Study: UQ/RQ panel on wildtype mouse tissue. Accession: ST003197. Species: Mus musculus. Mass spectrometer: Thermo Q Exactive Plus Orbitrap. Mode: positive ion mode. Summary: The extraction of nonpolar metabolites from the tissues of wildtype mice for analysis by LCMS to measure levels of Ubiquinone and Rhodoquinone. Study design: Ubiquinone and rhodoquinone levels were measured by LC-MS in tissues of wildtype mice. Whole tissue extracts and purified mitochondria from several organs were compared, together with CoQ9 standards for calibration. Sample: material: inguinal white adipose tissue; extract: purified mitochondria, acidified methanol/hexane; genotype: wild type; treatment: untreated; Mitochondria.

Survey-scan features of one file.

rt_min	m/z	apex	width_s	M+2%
0.14	792.568	1.3e4	7	-
0.38	873.720	1.3e4	15	-
0.39	846.618	1.3e4	2	-
0.47	782.576	2.5e4	3	-
0.47	806.572	1.5e4	4	-
0.47	730.571	1.4e4	3	-
0.47	634.455	3.2e4	5	-
0.47	722.504	2.8e4	4	-
0.47	767.548	2.2e4	4	-
0.47	762.606	1.9e4	4	-
0.47	765.182	1.8e4	2	43
0.47	846.617	1.7e4	7	29
0.47	730.565	1.6e4	3	92
0.47	759.573	1.5e4	4	-
0.47	834.599	1.4e4	4	-
0.47	621.438	1.3e4	5	-
0.47	692.522	1.3e4	2	-
0.48	872.719	4.9e4	3	-
0.48	812.506	4.6e4	3	-
0.48	678.480	3.0e4	5	-
0.48	813.520	2.6e4	3	-
0.48	789.627	2.1e4	4	-
0.48	752.534	2.1e4	3	-
0.48	833.439	1.8e4	1	-
0.48	642.518	1.7e4	3	-
0.48	784.599	1.7e4	2	-
0.48	627.539	1.7e4	7	-
0.48	688.526	1.6e4	4	-
0.48	702.537	1.6e4	4	-
0.48	610.626	1.4e4	2	-
0.48	707.221	1.3e4	1	-
0.48	928.774	6.4e4	3	20
0.48	792.561	3.1e4	4	-
0.48	900.744	3.1e4	3	-
0.48	954.790	3.0e4	3	20
0.48	902.756	2.5e4	4	-
0.48	746.574	2.2e4	4	-
0.48	810.586	2.1e4	4	-
0.48	840.551	2.1e4	2	-
0.48	742.543	2.1e4	4	-
0.48	886.764	1.9e4	2	28
0.48	720.557	1.8e4	4	-
0.48	716.545	1.7e4	2	-
0.48	600.470	1.6e4	5	-
0.48	614.483	1.6e4	3	-
0.48	808.586	1.6e4	4	-
0.48	817.465	3.1e4	2	16
0.48	628.502	2.4e4	4	-
0.48	703.579	2.2e4	14	-
0.48	768.559	2.1e4	3	-
0.48	672.526	1.7e4	4	-
0.48	608.386	3.5e4	2	-
0.48	652.413	2.2e4	1	-
0.48	696.436	1.7e4	1	-
0.53	709.512	1.5e4	1	-
0.66	703.577	1.6e4	7	-
0.66	812.507	1.6e4	10	-
0.66	616.465	2.4e4	3	-
0.66	790.554	2.3e4	7	-
0.69	900.744	1.5e4	8	-
0.69	674.506	1.3e4	2	-
0.72	644.497	2.0e4	3	-
0.74	758.576	1.4e4	1	-
0.75	900.750	1.5e4	2	-
0.77	812.502	1.3e4	1	-
0.79	873.722	1.5e4	26	-
0.80	812.503	1.4e4	2	-
0.81	812.515	1.5e4	2	-
0.82	660.491	1.3e4	4	-
0.84	616.464	1.8e4	5	-
0.85	790.557	2.1e4	10	-
0.85	840.568	2.3e4	2	-
0.87	703.577	1.5e4	14	-
0.88	812.507	1.7e4	45	-
0.89	789.468	4.5e4	2	-
0.89	619.519	1.5e4	2	-
0.89	837.548	1.3e4	32	-
0.89	685.205	2.7e4	215	-
0.89	688.585	1.8e4	1	-
0.90	900.745	1.6e4	14	-
0.94	665.465	5.6e4	3	-
0.95	820.606	1.8e4	2	-
0.96	810.564	1.8e4	2	-
0.96	768.554	1.3e4	1	-
0.97	703.574	1.4e4	3	-
0.98	776.574	3.5e4	2	19
0.99	766.539	3.3e4	9	-
1.00	732.548	6.8e4	2	-
1.01	900.745	1.7e4	21	-
1.02	722.505	3.1e4	5	-
1.03	723.511	1.4e4	6	-
1.04	678.480	3.6e4	5	-
1.05	758.571	1.7e4	38	-
1.08	634.454	3.4e4	7	-
1.09	834.609	1.8e4	3	-
1.09	635.459	1.5e4	6	-
1.10	601.467	6.1e4	4	-
1.11	790.562	3.1e4	14	-
1.13	702.537	3.9e4	5	-
1.14	746.566	3.2e4	4	-
1.14	752.521	1.3e4	1	-
1.18	703.552	2.0e4	5	-
1.19	902.758	1.3e4	106	-
1.21	703.563	1.4e4	4	-
1.23	733.523	1.4e4	3	-
1.25	711.506	1.8e4	3	-
1.25	848.632	1.7e4	3	-
1.27	689.495	1.6e4	3	-
1.29	804.607	2.6e4	3	-
1.31	667.478	1.8e4	2	-
1.32	758.572	1.6e4	12	-
1.32	760.582	6.8e4	5	-
1.33	761.586	3.3e4	5	-
1.34	645.466	1.7e4	3	-
1.34	929.777	1.7e4	52	-
1.36	627.537	1.3e4	26	-
1.37	716.552	6.4e4	3	21
1.38	623.452	2.1e4	3	-
1.40	601.436	1.8e4	3	-
1.40	810.593	1.3e4	3	-
1.42	900.738	1.3e4	1	-
1.44	603.535	1.7e4	128	-
1.45	734.570	2.3e4	75	-
1.46	862.644	1.6e4	3	-
1.47	793.560	2.9e4	71	-
1.51	818.611	2.5e4	4	22
1.51	929.777	1.8e4	20	-
1.53	627.539	1.3e4	12	-
1.54	766.548	1.6e4	1	-
1.56	774.596	2.9e4	3	-
1.61	954.789	1.3e4	94	-
1.62	792.556	5.6e4	71	-
1.62	731.575	1.7e4	4	-
1.63	730.568	3.8e4	4	-
1.63	791.559	2.0e4	6	-
1.63	722.504	1.5e4	51	-
1.66	770.049	1.4e4	3	-
1.68	686.543	4.3e4	3	-
1.70	832.247	1.8e4	1	-
1.71	747.536	2.0e4	3	-
1.74	725.522	2.4e4	3	-
1.74	643.520	1.7e4	4	-
1.74	638.498	1.5e4	3	-
1.75	642.517	4.9e4	4	-
1.75	637.494	3.2e4	3	-
1.76	636.324	1.6e4	6	-
1.79	703.498	2.3e4	3	-
1.79	704.010	2.0e4	3	-
1.83	681.997	1.8e4	3	-
1.84	681.491	3.9e4	5	-
1.86	789.621	1.5e4	20	-
1.87	659.483	2.8e4	4	-
1.89	660.488	1.3e4	5	-
1.90	810.588	1.3e4	19	-
1.95	637.470	2.2e4	4	-
1.99	615.958	1.7e4	4	-
2.01	615.456	2.7e4	4	-
2.01	769.558	5.1e4	73	-
2.02	700.557	1.4e4	4	-
2.06	790.552	2.7e4	77	-
2.07	627.538	1.5e4	54	-
2.11	810.592	1.4e4	3	-
2.13	872.727	1.8e4	1	-
2.19	812.506	1.8e4	42	-
2.19	644.496	1.6e4	7	-
2.19	667.501	1.5e4	3	-
2.23	900.741	1.5e4	1	-
2.34	812.506	1.4e4	6	-
2.38	722.499	1.4e4	3	-
2.42	810.589	1.4e4	8	-
2.49	810.598	1.5e4	2	-
2.50	722.505	1.5e4	22	-
2.57	620.426	1.6e4	3	-
2.61	762.605	1.6e4	4	-
2.61	886.767	1.5e4	5	-
2.62	834.601	1.9e4	7	-
2.62	902.757	1.8e4	8	-
2.62	813.518	1.7e4	7	-
2.62	783.574	1.4e4	6	-
2.62	955.794	1.3e4	4	-
2.62	815.700	1.3e4	14	-
2.62	620.514	5.0e4	3	-
2.62	810.599	3.2e4	5	-
2.62	873.722	2.0e4	8	-
2.62	784.586	1.8e4	4	-
2.63	808.585	2.5e4	5	-
2.63	789.624	1.7e4	8	-
2.63	648.456	1.6e4	4	-
2.63	872.719	3.6e4	8	-
2.63	782.570	3.1e4	5	-
2.64	735.573	1.4e4	7	-
2.65	812.503	3.2e4	9	-
2.68	620.422	1.5e4	2	-
2.75	752.527	1.3e4	16	-
2.84	812.502	2.1e4	11	-
2.86	671.533	3.5e4	4	24
2.86	766.542	1.8e4	55	-
2.87	810.596	2.0e4	19	-
2.90	812.509	1.7e4	1	-
2.91	745.560	1.3e4	19	-
2.93	812.503	1.6e4	47	-
3.84	635.461	1.3e4	8	-
3.91	675.567	6.3e4	4	-
3.91	815.703	1.9e4	9	-
3.91	914.768	1.4e4	6	-
3.91	976.769	1.3e4	5	-
3.92	954.792	6.2e4	12	-
3.92	782.571	6.0e4	5	-
3.92	808.585	5.9e4	4	-
3.92	734.572	5.4e4	5	-
3.92	758.573	5.3e4	15	-
3.92	784.586	4.0e4	5	-
3.92	886.766	3.8e4	12	26
3.92	780.560	3.3e4	7	-
3.92	950.759	3.1e4	4	-
3.92	762.608	3.1e4	4	-
3.92	806.574	2.9e4	12	-
3.92	832.585	2.6e4	2	-
3.92	894.699	2.6e4	4	-
3.92	898.733	2.2e4	6	-
3.92	922.728	1.8e4	3	73
3.92	756.556	1.6e4	6	-
3.92	813.675	1.3e4	14	-
3.93	900.746	6.9e4	12	-
3.93	902.760	5.7e4	14	-
3.93	834.601	4.9e4	10	-
3.93	926.761	2.6e4	13	-
3.93	952.773	1.7e4	2	-
3.93	978.790	1.6e4	4	-
3.93	870.705	1.6e4	4	-
3.93	816.681	1.5e4	11	-
3.95	836.538	3.0e4	17	-
3.97	815.694	1.7e4	6	-
3.98	744.564	5.4e4	15	-
3.98	795.588	1.3e4	7	-
3.99	792.567	3.2e4	20	-
3.99	746.576	2.7e4	11	-
4.00	790.553	3.2e4	71	-
4.00	718.551	1.7e4	7	-
4.00	748.534	1.6e4	4	-
4.00	627.534	1.6e4	17	-
4.01	769.560	3.6e4	15	-
4.01	605.550	3.1e4	18	-
4.01	898.751	1.8e4	6	-
4.01	837.536	1.5e4	8	-
4.01	674.501	1.4e4	7	-
4.01	645.382	1.3e4	10	-
4.01	956.798	1.3e4	10	-
4.02	731.582	1.8e4	10	-
4.02	742.560	1.4e4	4	-
4.03	692.405	3.0e4	6	-
4.03	745.566	2.7e4	12	-
4.03	640.530	1.6e4	6	-
4.03	876.660	1.4e4	6	-
4.04	770.569	2.4e4	10	-
4.04	692.532	1.7e4	9	-
4.05	930.794	2.2e4	7	-
4.05	750.537	2.2e4	12	-
4.05	791.560	1.9e4	19	-
4.06	693.521	2.8e4	8	-
4.07	780.575	3.8e4	7	-
4.07	767.545	2.8e4	12	-
4.07	684.571	2.0e4	4	-
4.07	738.519	1.3e4	7	-
4.08	838.625	2.3e4	4	-
4.08	625.395	2.3e4	7	-
4.08	669.419	1.9e4	4	-
4.08	852.425	1.7e4	6	-
4.08	690.527	1.6e4	2	-
4.08	775.588	1.5e4	6	-
4.09	603.529	3.6e4	10	-
4.09	611.178	2.1e4	2	-
4.09	864.513	2.0e4	7	-
4.09	938.450	1.9e4	8	-
4.09	612.180	1.6e4	4	-
4.09	646.484	1.4e4	3	-
4.09	686.200	1.4e4	7	-
4.10	833.438	3.2e4	10	-
4.10	729.549	1.5e4	6	-
4.10	715.544	1.5e4	4	-
4.10	685.203	1.3e4	9	-
4.10	824.594	1.3e4	6	-
4.11	730.561	4.9e4	10	-
4.11	908.546	2.6e4	6	-
4.11	618.425	1.9e4	7	-
4.11	699.404	1.7e4	4	-
4.11	819.609	1.6e4	6	-
4.11	783.577	1.6e4	2	-
4.12	658.508	6.3e4	10	-
4.12	650.397	5.8e4	2	-
4.12	878.504	4.5e4	10	-
4.12	879.284	3.3e4	13	-
4.12	778.214	1.7e4	2	-
4.13	600.471	6.4e4	14	-
4.13	737.550	2.8e4	10	-
4.13	745.582	2.8e4	5	-
4.13	804.620	2.3e4	5	-
4.14	638.657	2.2e4	9	-
4.14	798.544	1.7e4	6	-
4.14	837.601	1.6e4	6	-
4.15	766.534	6.2e4	17	-
4.15	629.517	4.2e4	7	-
4.15	895.731	3.7e4	6	-
4.15	660.492	3.7e4	13	-
4.15	846.628	3.2e4	4	-
4.15	694.535	2.9e4	5	-
4.15	839.645	2.9e4	6	-
4.15	854.579	2.8e4	18	-
4.15	876.669	2.8e4	9	-
4.15	868.140	2.7e4	7	-
4.15	798.556	2.5e4	5	-
4.15	795.440	2.3e4	3	-
4.15	774.451	2.2e4	23	-
4.15	795.597	1.9e4	12	-
4.16	730.575	6.2e4	9	-
4.16	744.582	6.0e4	15	-
4.16	665.008	5.2e4	12	-
4.16	774.594	4.5e4	19	59
4.16	920.715	3.2e4	6	-
4.16	671.495	2.9e4	4	-
4.16	659.512	2.9e4	7	-
4.16	740.556	2.7e4	9	-
4.16	650.495	2.5e4	7	-
4.16	631.468	2.4e4	7	-
4.16	733.570	2.3e4	9	-
4.16	950.646	2.0e4	5	-
4.16	609.490	1.8e4	9	-
4.16	637.395	1.7e4	9	-
4.16	860.659	1.5e4	3	-
4.16	988.713	1.4e4	4	-
4.16	679.998	1.3e4	7	-
4.17	635.483	6.3e4	4	-
4.17	649.382	6.0e4	4	-
4.17	606.472	5.8e4	10	-
4.17	723.045	5.4e4	12	-
4.17	619.962	5.0e4	10	-
4.17	832.642	4.5e4	11	-
4.17	610.500	3.8e4	7	-
4.17	894.714	3.1e4	8	-
4.17	702.403	2.6e4	7	-
4.17	884.687	2.6e4	6	-
4.17	892.694	2.2e4	3	-
4.17	773.592	1.9e4	7	-
4.17	631.194	1.7e4	6	-
4.17	930.655	1.4e4	3	-
4.17	957.720	1.4e4	4	-
4.17	875.631	1.3e4	5	-
4.17	731.423	1.3e4	9	-
4.18	648.983	6.7e4	10	-
4.18	751.569	6.4e4	12	-
4.18	809.610	5.2e4	14	-
4.18	694.027	5.1e4	12	-
4.18	670.515	4.0e4	11	-
4.18	626.487	3.9e4	2	-
4.18	909.708	2.4e4	2	-
4.18	897.162	1.9e4	9	-
4.18	683.520	1.7e4	6	-
4.18	664.004	1.4e4	10	-
4.19	799.598	4.0e4	2	-
4.19	645.500	3.9e4	13	-
4.19	697.517	2.2e4	14	-
4.19	679.011	2.0e4	7	-
4.19	605.476	1.5e4	8	-
4.19	713.063	1.3e4	9	-
4.20	656.529	7.3e4	4	-
4.20	653.342	6.5e4	7	-
4.20	794.589	5.2e4	11	-
4.20	731.557	4.5e4	10	-
4.20	698.532	4.1e4	9	-
4.20	608.479	3.0e4	10	-
4.20	703.539	2.9e4	15	-
4.20	647.472	2.8e4	2	-
4.20	874.799	2.7e4	9	-
4.20	900.787	2.7e4	5	-
4.20	721.474	2.7e4	4	-
4.20	792.580	2.4e4	9	-
4.20	727.548	2.3e4	9	-
4.20	928.761	2.2e4	3	-
4.20	607.482	2.1e4	8	-
4.20	968.689	2.1e4	7	-
4.20	685.541	2.0e4	5	-
4.20	611.512	1.8e4	7	-
4.20	641.481	1.8e4	10	-
4.20	861.489	1.4e4	13	-
4.21	612.507	7.3e4	16	-
4.21	616.466	6.7e4	25	-
4.21	673.529	6.5e4	16	-
4.21	704.521	3.9e4	4	-
4.21	738.604	3.1e4	2	-
4.21	712.572	3.1e4	9	-
4.21	939.512	3.0e4	6	-
4.21	646.464	3.0e4	6	-
4.21	757.585	3.0e4	6	-
4.21	839.125	2.9e4	9	-
4.21	894.725	2.9e4	6	-
4.21	904.687	2.9e4	5	-
4.21	819.598	2.7e4	8	-
4.21	741.568	2.5e4	4	-
4.21	754.611	2.4e4	4	-
4.21	889.654	1.9e4	6	-
